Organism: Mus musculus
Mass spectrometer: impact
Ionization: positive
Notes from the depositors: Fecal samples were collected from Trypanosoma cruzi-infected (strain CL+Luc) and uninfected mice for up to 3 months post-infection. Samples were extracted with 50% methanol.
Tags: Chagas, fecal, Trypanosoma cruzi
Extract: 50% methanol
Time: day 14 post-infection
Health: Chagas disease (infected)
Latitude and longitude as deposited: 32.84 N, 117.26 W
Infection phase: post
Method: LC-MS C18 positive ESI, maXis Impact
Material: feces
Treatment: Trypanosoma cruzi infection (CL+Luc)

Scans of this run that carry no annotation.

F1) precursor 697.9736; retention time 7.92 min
87.0500: 22
99.0845: 20
103.0433: 15
108.0880: 14
115.0804: 11
117.0956: 68
131.0756: 17
157.1060: 14
157.1226: 16
158.0775: 11
175.1357: 37
186.1268: 36
233.1783: 47
255.1585: 12
313.2005: 15
331.2145: 13
389.2515: 25
391.1963: 18
447.2964: 15
449.2369: 22
505.3379: 14
507.2758: 16
565.3315: 18
623.3586: 16
664.4363: 21
664.8995: 11
664.9351: 20
671.4476: 23
671.9516: 15
672.4497: 13
681.4016: 33
693.9624: 15
694.4639: 100
694.9736: 36
695.4633: 12
695.9705: 11

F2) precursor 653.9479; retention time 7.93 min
81.0354: 12
99.0833: 17
103.0434: 38
115.0801: 14
117.0948: 100
131.0737: 15
147.0684: 17
157.1068: 27
157.1262: 25
175.1391: 56
176.1407: 12
186.1260: 17
205.1110: 15
233.1780: 30
255.1588: 14
303.1473: 12
313.2020: 28
331.2086: 15
361.1874: 30
389.2538: 25
419.2266: 32
420.2277: 12
477.2725: 28
478.2711: 15
505.3401: 13
535.3064: 29
545.3713: 12
593.3531: 32
594.3687: 16
620.4104: 15
627.4250: 35
627.9275: 32
650.4410: 28
650.9402: 17
651.4032: 31
652.3928: 34

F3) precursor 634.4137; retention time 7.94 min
87.0493: 1
99.0844: 1
103.0430: 2
108.0893: 1
115.0797: 1
117.0952: 6
131.0750: 2
157.1077: 1
157.1261: 1
161.0852: 1
175.1377: 3
186.1278: 1
233.1765: 1
255.1603: 1
337.2378: 1
375.2019: 2
389.2539: 1
429.2890: 1
433.2486: 3
447.2957: 1
491.2822: 2
492.2917: 1
549.3256: 2
576.7130: 1
598.4008: 1
599.4142: 1
605.4049: 2
605.9062: 1
606.4114: 1
607.3664: 2
608.3753: 1
631.3889: 1
632.7121: 1
634.4114: 100

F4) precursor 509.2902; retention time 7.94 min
181.0858: 4
509.2923: 100

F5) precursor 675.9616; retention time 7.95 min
99.0858: 35
103.0453: 38
115.0779: 21
117.0946: 64
131.0767: 21
157.1244: 16
175.1364: 78
186.1297: 21
233.1771: 29
255.1625: 20
313.2009: 30
347.1735: 35
371.2386: 19
389.2545: 29
405.2095: 26
447.2952: 16
463.2552: 41
521.2962: 25
579.3316: 42
637.3795: 34
638.3870: 15
642.4333: 13
642.9402: 12
643.4210: 13
649.4376: 56
649.9311: 37
672.4481: 100
672.9520: 49
673.4689: 23
674.0800: 12
674.3980: 20

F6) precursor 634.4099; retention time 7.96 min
81.0354: 1
87.0485: 1
99.0835: 1
103.0446: 2
108.0904: 1
115.0805: 1
117.0948: 4
131.0743: 2
157.1092: 1
175.1392: 3
186.1275: 1
233.1784: 2
256.1626: 1
313.2019: 1
317.1568: 1
331.2166: 1
371.2434: 1
375.2019: 3
389.2496: 2
390.2566: 1
433.2476: 3
447.2908: 1
491.2833: 3
505.3394: 1
549.3297: 2
598.9106: 1
605.4124: 2
605.9122: 2
607.3714: 2
608.3625: 1
631.3976: 1
634.4107: 100

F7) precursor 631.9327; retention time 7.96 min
59.0568: 13
87.0481: 18
99.0836: 12
103.0413: 34
115.0812: 18
117.0949: 100
131.0734: 17
133.0902: 20
157.1253: 35
161.0866: 18
175.1376: 71
176.1391: 12
186.1269: 39
233.1781: 34
255.1624: 23
313.2018: 28
317.1605: 19
375.2032: 28
389.2482: 16
429.2800: 15
433.2444: 30
447.2987: 21
491.2870: 32
549.3267: 21
605.4022: 58
605.9129: 65
606.4113: 17
607.0659: 13
607.3626: 21
628.4128: 28
628.9289: 16
629.4373: 14
630.3795: 20

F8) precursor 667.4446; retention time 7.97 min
87.0483: 18
103.0425: 43
103.0788: 12
115.0795: 14
117.0952: 60
131.0732: 78
157.1239: 13
165.0860: 12
175.1381: 61
233.1778: 27
347.1667: 16
405.2113: 18
463.2498: 23
521.2890: 12
606.3925: 13
634.4086: 80
634.9161: 52
635.4169: 21
635.9222: 12
637.3758: 20
663.4487: 12
663.9156: 79
664.4088: 100
664.9118: 61
665.4108: 63
665.4755: 35

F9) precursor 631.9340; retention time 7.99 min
99.0840: 35
103.0426: 54
108.0922: 27
117.0955: 100
131.0737: 20
133.0885: 26
157.1062: 32
157.1239: 27
175.1369: 68
215.1507: 19
233.1790: 49
255.1593: 19
313.2035: 23
317.1560: 33
375.2002: 26
389.2494: 33
433.2436: 39
487.3218: 17
491.2875: 35
505.3425: 21
549.3271: 33
598.4037: 21
598.9050: 17
605.4022: 52
605.9152: 45
606.4026: 25
606.7267: 19
607.3579: 46
628.4215: 74
628.9231: 55
629.4091: 17
630.3827: 31

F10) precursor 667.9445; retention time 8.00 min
87.0506: 20
103.0433: 12
115.0804: 18
117.0951: 49
131.0732: 57
175.1369: 28
233.1744: 17
305.2028: 9
327.1877: 11
347.1710: 9
403.2396: 11
405.2047: 23
463.2602: 13
521.2941: 11
606.0726: 14
606.3984: 13
623.3994: 10
634.4091: 100
634.9105: 33
635.4041: 26
637.3840: 11
664.4190: 59
664.9074: 28
665.0374: 10
665.4170: 30
665.4912: 33
665.9044: 11

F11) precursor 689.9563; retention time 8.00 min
103.0444: 28
103.0815: 12
115.0793: 30
117.0950: 27
131.0735: 91
133.0870: 11
175.1373: 25
189.1145: 14
233.1752: 13
623.3510: 12
650.9335: 12
656.4263: 56
656.9203: 49
657.4280: 16
663.4524: 11
686.4420: 100
686.9338: 29
687.4095: 23
687.4478: 26
687.9473: 11
688.4091: 14

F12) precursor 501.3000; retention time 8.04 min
135.0852: 1
498.3322: 3
499.3434: 58
501.3000: 100

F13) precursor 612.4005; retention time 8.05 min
115.0799: 1
117.0586: 3
117.0962: 4
175.1030: 1
175.1354: 3
333.1688: 1
371.2451: 1
389.2182: 2
447.2594: 3
505.2957: 2
547.3713: 1
563.3414: 1
564.3541: 1
574.3899: 1
576.3946: 2
583.3974: 3
583.8960: 3
609.4228: 1
612.3992: 100

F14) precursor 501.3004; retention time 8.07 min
498.3372: 3
499.3436: 99
501.3001: 100

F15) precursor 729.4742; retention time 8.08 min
81.0358: 1
87.0485: 1
89.0623: 1
99.0842: 1
103.0422: 1
115.0806: 1
117.0947: 5
131.0725: 1
157.1054: 2
157.1265: 1
158.0787: 2
175.1369: 5
186.1289: 2
233.1793: 3
255.1616: 2
313.2049: 2
331.2149: 1
333.1557: 1
371.2458: 2
389.2541: 3
391.1947: 2
429.2843: 1
447.2933: 2
449.2364: 2
505.3332: 1
507.2826: 1
565.3237: 1
623.3684: 2
681.4044: 1
682.4076: 1
700.4719: 1
700.9765: 1
726.5167: 1
727.4809: 1
729.4728: 100

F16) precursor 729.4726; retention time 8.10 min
87.0486: 2
99.0850: 1
103.0418: 1
108.0914: 1
117.0943: 6
133.0893: 1
157.1065: 3
157.1255: 1
158.0786: 1
175.1369: 5
186.1290: 1
233.1761: 2
235.1190: 1
255.1578: 1
313.2040: 1
331.2111: 2
333.1555: 2
371.2433: 1
389.2538: 3
391.1954: 2
429.2908: 1
447.2942: 2
449.2365: 2
507.2754: 2
508.2853: 1
563.3754: 1
565.3203: 3
566.3218: 1
623.3666: 3
624.3683: 1
681.4082: 2
682.4091: 1
700.4711: 2
700.9671: 1
726.5363: 1
729.4722: 100

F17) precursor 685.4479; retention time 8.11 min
87.0482: 1
99.0849: 2
103.0422: 1
108.0910: 1
115.0794: 1
117.0951: 5
147.0680: 1
157.1082: 1
157.1237: 1
175.1365: 3
176.1408: 1
186.1292: 2
205.1095: 1
215.1527: 1
233.1785: 3
255.1609: 1
313.2007: 1
331.2137: 1
361.1865: 1
371.2413: 1
389.2541: 1
419.2251: 1
447.2940: 2
477.2694: 2
535.3077: 2
563.3686: 1
593.3489: 1
649.4305: 1
651.3904: 2
656.4436: 2
656.9416: 1
685.4452: 100

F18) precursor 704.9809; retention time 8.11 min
87.0484: 14
99.0845: 16
103.0438: 26
108.0905: 13
117.0952: 100
147.0702: 11
157.1064: 20
157.1252: 29
175.1363: 59
176.1404: 13
186.1286: 32
233.1775: 36
255.1579: 14
289.1266: 11
313.2061: 24
331.2089: 11
347.1704: 28
389.2543: 30
405.2148: 24
447.2944: 25
463.2530: 15
505.3356: 18
521.2947: 28
579.3402: 39
637.3759: 25
638.3896: 11
678.4517: 28
678.9587: 16
679.4637: 13
695.4281: 33
696.4245: 19
701.4049: 11
701.4700: 41
701.9710: 16
703.4227: 25

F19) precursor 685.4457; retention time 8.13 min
87.0476: 1
99.0835: 1
103.0432: 2
108.0904: 1
115.0794: 1
117.0946: 6
119.0731: 1
131.0725: 1
157.1080: 1
157.1245: 1
175.1359: 4
186.1290: 2
205.1110: 1
233.1776: 2
255.1590: 1
313.2006: 2
331.2141: 1
361.1831: 2
371.2453: 1
389.2578: 1
419.2265: 3
447.2937: 1
477.2711: 2
505.3376: 1
535.3120: 2
536.3123: 1
545.3657: 1
593.3485: 1
651.3942: 2
652.3958: 1
656.4470: 1
656.9432: 2
657.4454: 1
685.4453: 100

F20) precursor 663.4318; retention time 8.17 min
87.0469: 1
99.0834: 2
103.0407: 2
104.0466: 1
115.0817: 1
117.0948: 4
131.0764: 1
133.0891: 1
157.1071: 1
157.1265: 2
158.1333: 1
175.1361: 3
233.1749: 2
255.1598: 1
299.1511: 1
313.2010: 1
371.2476: 1
375.1989: 2
389.2580: 2
429.2841: 1
433.2448: 4
447.2928: 1
491.2852: 3
505.3299: 1
545.3638: 1
549.3267: 2
607.3680: 1
608.3856: 1
621.4253: 1
634.4253: 1
634.9363: 1
635.4323: 1
660.4340: 1
661.4085: 1
661.4654: 2
663.4312: 100

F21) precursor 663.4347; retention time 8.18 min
87.0484: 1
99.0842: 2
103.0434: 2
117.0950: 4
131.0751: 2
157.1069: 1
157.1277: 1
161.0825: 1
175.1355: 3
186.1282: 1
233.1780: 2
291.2176: 1
313.2029: 1
331.2115: 1
371.2440: 1
375.2054: 2
389.2536: 2
433.2439: 2
447.2926: 1
487.3310: 1
491.2869: 1
505.3326: 1
549.3235: 2
563.3862: 1
607.3655: 3
608.3848: 1
627.4156: 1
627.9257: 1
634.4236: 3
634.9394: 1
660.4236: 2
661.4634: 2
663.4332: 100

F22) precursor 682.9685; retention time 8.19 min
99.0862: 15
103.0425: 15
108.0891: 12
117.0948: 69
131.0712: 13
147.0718: 9
157.1122: 13
157.1243: 21
175.1354: 32
205.1099: 16
233.1803: 32
303.1467: 12
313.2015: 14
361.1852: 22
374.1047: 11
389.2483: 17
419.2356: 14
447.2923: 11
477.2670: 19
535.3154: 21
593.3519: 12
594.3616: 14
625.4188: 11
625.7337: 22
649.3774: 11
651.3897: 15
656.4576: 20
656.9477: 20
679.4576: 100
679.5313: 12
679.9606: 26
680.4512: 18
681.3950: 10
681.4467: 18

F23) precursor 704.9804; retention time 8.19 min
87.0481: 14
99.0856: 13
103.0441: 29
115.0785: 14
117.0958: 49
131.0750: 36
157.1112: 18
175.1377: 43
233.1785: 13
331.2136: 10
447.2906: 19
463.2452: 15
464.2556: 13
521.2939: 19
522.3070: 10
579.3328: 15
644.7598: 15
678.4590: 16
678.9661: 13
695.4207: 17
700.9763: 11
701.4709: 100
701.9733: 46
702.7759: 14
703.4260: 26

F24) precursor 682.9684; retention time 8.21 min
81.0748: 13
87.0492: 12
103.0423: 26
103.0851: 11
115.0800: 13
117.0943: 42
131.0750: 40
147.0714: 11
157.1084: 15
157.1261: 22
175.1357: 31
177.1177: 15
189.1128: 12
205.1071: 12
233.1765: 30
313.2050: 12
331.2102: 10
361.1865: 15
389.2550: 14
447.2923: 13
477.2742: 23
505.3377: 12
535.3135: 20
593.3567: 24
625.4036: 20
651.3868: 15
656.4561: 21
678.9487: 12
679.4550: 100
679.7602: 19
679.9620: 53
680.4601: 22
681.4176: 18

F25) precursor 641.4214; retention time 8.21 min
115.0783: 2
117.0594: 2
117.0951: 5
131.0721: 2
175.1367: 4
176.1413: 2
186.1284: 1
215.1488: 1
233.1799: 2
331.2123: 2
389.2178: 2
447.2603: 2
499.3400: 1
505.3017: 2
505.3385: 1
563.3439: 2
581.3827: 3
581.7043: 1
582.0612: 1
586.0573: 2
586.7193: 1
612.4179: 3
612.9222: 1
621.3948: 1
638.4292: 2
639.3578: 2
641.4186: 100

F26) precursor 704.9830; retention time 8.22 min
103.0427: 35
115.0787: 22
117.0957: 43
131.0735: 46
157.1274: 26
175.1389: 98
186.1300: 24
331.2106: 34
391.2368: 21
441.3303: 23
521.2856: 18
579.3350: 24
645.0683: 22
645.4333: 25
649.7771: 39
671.4428: 22
701.4678: 100
701.9641: 43
702.4586: 33
703.4349: 36

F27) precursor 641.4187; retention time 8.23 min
81.0362: 1
89.0630: 1
99.0837: 2
117.0600: 1
117.0931: 6
131.0725: 1
133.0927: 2
157.1087: 1
175.1005: 1
175.1364: 3
177.1132: 1
233.1797: 3
255.1582: 1
279.2371: 1
313.1735: 1
313.1973: 2
331.1750: 2
331.2157: 1
389.2185: 2
429.2867: 1
447.2633: 2
505.3045: 2
505.3381: 2
563.3447: 2
581.3848: 2
581.7158: 1
586.0549: 1
586.4037: 1
612.4140: 3
612.9172: 3
613.4141: 2
621.3890: 3
638.4409: 1
639.4053: 1
641.4181: 100

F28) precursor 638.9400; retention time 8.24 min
87.0493: 33
99.0845: 38
117.0589: 43
117.0950: 66
157.1264: 27
175.1380: 59
177.1190: 43
233.1774: 36
255.1617: 26
291.2255: 30
313.1980: 27
331.1754: 22
331.2137: 38
337.0321: 21
389.2452: 43
447.2589: 46
447.2885: 50
505.2999: 50
563.3469: 64
581.2374: 21
581.3789: 76
581.7228: 33
612.4218: 100
612.9169: 41
621.3853: 44
634.9290: 25
635.4254: 72
635.7311: 66
635.9275: 53
636.0739: 50
636.3947: 21
637.3870: 41

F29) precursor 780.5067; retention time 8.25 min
81.0350: 1
99.0851: 2
103.0427: 2
108.0903: 1
115.0797: 2
117.0949: 9
131.0745: 1
157.1076: 4
175.1361: 6
176.1394: 1
180.0911: 1
186.1272: 4
233.1772: 4
255.1586: 1
313.2011: 2
331.2138: 2
371.2423: 1
377.1811: 1
389.2556: 3
435.2244: 2
447.2866: 2
493.2626: 1
505.3336: 2
551.3022: 2
563.3790: 2
609.3453: 3
610.3524: 1
667.3881: 2
668.3999: 1
725.4302: 3
726.4365: 1
778.0309: 1
778.8757: 3
780.5049: 100

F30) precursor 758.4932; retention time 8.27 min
81.0372: 1
87.0488: 1
99.0848: 1
103.0416: 2
115.0801: 2
117.0948: 7
131.0743: 1
157.1091: 2
157.1266: 2
158.0771: 1
175.1378: 4
186.1277: 3
207.1260: 1
215.1472: 1
233.1776: 3
235.1188: 1
244.1721: 1
255.1612: 1
313.2047: 1
331.2106: 2
333.1568: 1
389.2520: 3
391.1919: 2
447.2949: 2
449.2391: 2
505.3304: 1
507.2800: 2
563.3834: 2
565.3246: 2
623.3549: 1
624.3566: 1
681.4020: 3
682.4099: 1
739.4496: 3
740.4562: 1
758.4917: 100

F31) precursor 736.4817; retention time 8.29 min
87.0485: 1
99.0838: 2
103.0433: 2
108.0893: 1
115.0770: 1
117.0949: 8
133.0913: 1
157.1082: 2
157.1277: 2
175.1364: 4
186.1268: 2
191.0941: 1
215.1498: 1
233.1778: 4
244.1706: 1
255.1575: 1
291.2217: 1
313.2011: 1
331.2109: 1
337.2724: 1
389.2526: 2
405.2144: 2
447.2948: 2
463.2539: 2
505.3341: 2
521.2916: 2
579.3329: 2
580.3313: 1
637.3803: 2
638.3829: 1
695.4205: 3
696.4348: 1
707.4749: 1
707.9783: 1
733.4874: 1
736.4786: 100

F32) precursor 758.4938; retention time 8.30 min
87.0487: 1
99.0855: 2
103.0426: 2
115.0791: 2
117.0950: 6
131.0744: 1
147.0701: 1
157.1065: 4
157.1261: 2
158.0792: 1
175.1367: 4
186.1261: 4
215.1469: 1
233.1750: 2
235.1215: 1
255.1607: 1
313.2013: 1
331.2121: 1
333.1561: 2
371.2433: 2
389.2538: 3
391.1977: 2
447.2910: 2
449.2339: 1
505.3346: 2
507.2797: 2
565.3203: 1
566.3253: 1
621.4208: 1
623.3644: 3
681.4047: 2
729.4966: 1
739.4482: 3
740.4499: 2
755.4708: 1
758.4915: 100

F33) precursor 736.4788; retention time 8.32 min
81.0343: 1
87.0481: 1
99.0840: 2
103.0434: 3
115.0798: 1
117.0951: 7
131.0740: 1
157.1068: 2
157.1266: 2
175.1368: 5
176.1388: 1
186.1277: 4
233.1772: 3
255.1562: 1
289.1301: 1
291.2235: 1
313.2032: 1
331.2122: 1
347.1694: 1
371.2422: 2
389.2527: 3
405.2110: 1
447.2951: 2
463.2545: 2
464.2549: 1
505.3337: 2
521.2947: 2
563.3823: 1
579.3332: 2
637.3752: 1
695.4233: 3
696.4216: 2
707.4761: 1
707.9804: 1
733.1328: 1
736.4787: 100

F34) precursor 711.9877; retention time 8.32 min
87.0483: 21
99.0854: 34
103.0427: 25
108.0888: 22
115.0813: 23
117.0948: 100
147.0692: 40
157.1053: 34
157.1262: 39
175.1371: 53
186.1277: 30
205.1087: 19
233.1777: 59
291.2184: 19
313.2024: 25
331.2130: 22
361.1788: 19
371.2334: 13
389.2515: 21
419.2248: 18
447.3019: 33
477.2698: 36
505.3332: 18
535.3109: 45
563.3835: 16
593.3503: 23
594.3545: 16
651.3975: 36
652.3961: 27
685.4694: 16
685.9614: 21
708.4622: 32
708.7906: 21
709.1224: 18
709.4481: 44
710.4365: 38

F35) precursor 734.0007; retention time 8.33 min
87.0490: 24
99.0850: 24
103.0430: 22
108.0896: 16
115.0794: 16
117.0943: 100
118.0973: 17
131.0770: 19
157.1074: 45
175.1356: 67
186.1283: 26
215.1474: 19
233.1778: 39
249.1339: 13
255.1636: 15
289.1262: 15
291.2173: 13
306.2850: 18
313.2020: 17
331.2147: 22
337.2815: 15
347.1735: 18
389.2532: 31
405.2073: 21
447.2937: 48
463.2541: 27
505.3359: 25
521.2980: 20
579.3383: 23
637.3828: 32
695.4220: 39
696.4202: 21
707.4693: 13
729.9924: 20
730.4838: 70
730.9914: 41

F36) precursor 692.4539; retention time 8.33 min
87.0454: 1
99.0849: 2
103.0440: 3
108.0896: 2
117.0948: 5
137.1109: 1
157.1064: 1
157.1256: 1
161.0844: 1
175.1356: 3
186.1255: 1
215.1482: 1
233.1794: 3
313.2006: 1
317.1564: 1
331.2115: 1
375.2038: 2
389.2534: 2
429.2857: 1
433.2431: 2
434.2453: 1
447.2970: 2
491.2844: 2
505.3337: 1
549.3278: 3
563.3756: 1
607.3627: 2
630.4210: 1
635.0912: 1
657.4282: 1
663.4446: 1
663.9559: 1
665.4111: 1
689.4382: 2
689.7820: 1
692.4526: 100

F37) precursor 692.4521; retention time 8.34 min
59.0546: 1
87.0484: 1
99.0828: 2
103.0414: 2
108.0873: 2
117.0956: 6
157.1102: 2
161.0833: 1
175.1362: 4
186.1261: 1
233.1773: 2
313.2029: 2
317.1607: 1
331.2145: 1
375.1973: 2
389.2548: 2
433.2413: 2
447.2946: 1
491.2886: 3
505.3322: 1
549.3281: 2
563.3844: 1
607.3651: 2
630.0801: 1
630.4077: 1
630.7465: 1
634.7625: 1
663.4568: 2
665.4045: 3
689.4427: 2
689.7772: 1
692.4518: 100

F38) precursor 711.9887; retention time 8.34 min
81.0366: 19
87.0489: 16
99.0850: 23
103.0427: 38
115.0782: 21
117.0944: 100
131.0752: 16
157.1047: 25
157.1254: 24
172.0932: 19
175.1364: 63
186.1286: 28
215.1459: 17
233.1790: 44
255.1559: 14
313.1986: 16
389.2548: 21
419.2254: 24
447.2929: 25
477.2692: 30
535.3082: 25
536.3070: 17
593.3524: 36
594.3562: 16
621.4138: 13
651.3895: 31
685.4605: 31
686.4656: 14
707.9778: 21
708.4747: 73
708.7918: 48
708.9792: 33
709.1279: 28
709.4552: 68
709.7982: 22
710.4268: 19

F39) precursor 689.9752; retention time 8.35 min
87.0487: 21
99.0861: 27
103.0426: 26
108.0888: 13
115.0795: 28
117.0943: 100
133.0900: 12
157.1265: 34
161.0824: 14
175.1370: 53
176.1409: 13
186.1255: 17
233.1793: 42
291.2151: 11
313.2006: 13
331.2075: 19
371.2444: 10
389.2574: 16
429.2796: 11
433.2414: 25
447.2903: 18
491.2807: 37
505.3346: 16
549.3234: 30
563.3803: 23
607.3675: 24
630.0782: 29
630.4210: 12
635.0878: 12
663.4465: 14
663.9532: 16
665.4123: 27
666.4014: 12
686.4476: 35
687.4520: 19
688.1113: 10

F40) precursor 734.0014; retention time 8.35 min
99.0846: 14
103.0424: 19
108.0906: 15
115.0796: 20
117.0947: 57
131.0712: 13
133.0890: 10
157.1087: 10
157.1278: 17
175.1365: 27
186.1286: 11
215.1473: 8
233.1769: 35
249.1365: 8
306.2825: 11
307.2878: 13
313.2031: 15
347.1713: 8
371.2402: 10
389.2509: 19
405.2065: 8
447.2931: 13
463.2476: 11
505.3379: 8
521.2920: 16
563.3754: 15
564.3790: 9
579.3256: 9
637.3805: 14
695.4229: 21
707.4818: 10
729.9843: 24
730.4954: 100
730.9959: 43
731.5040: 18
732.4496: 12
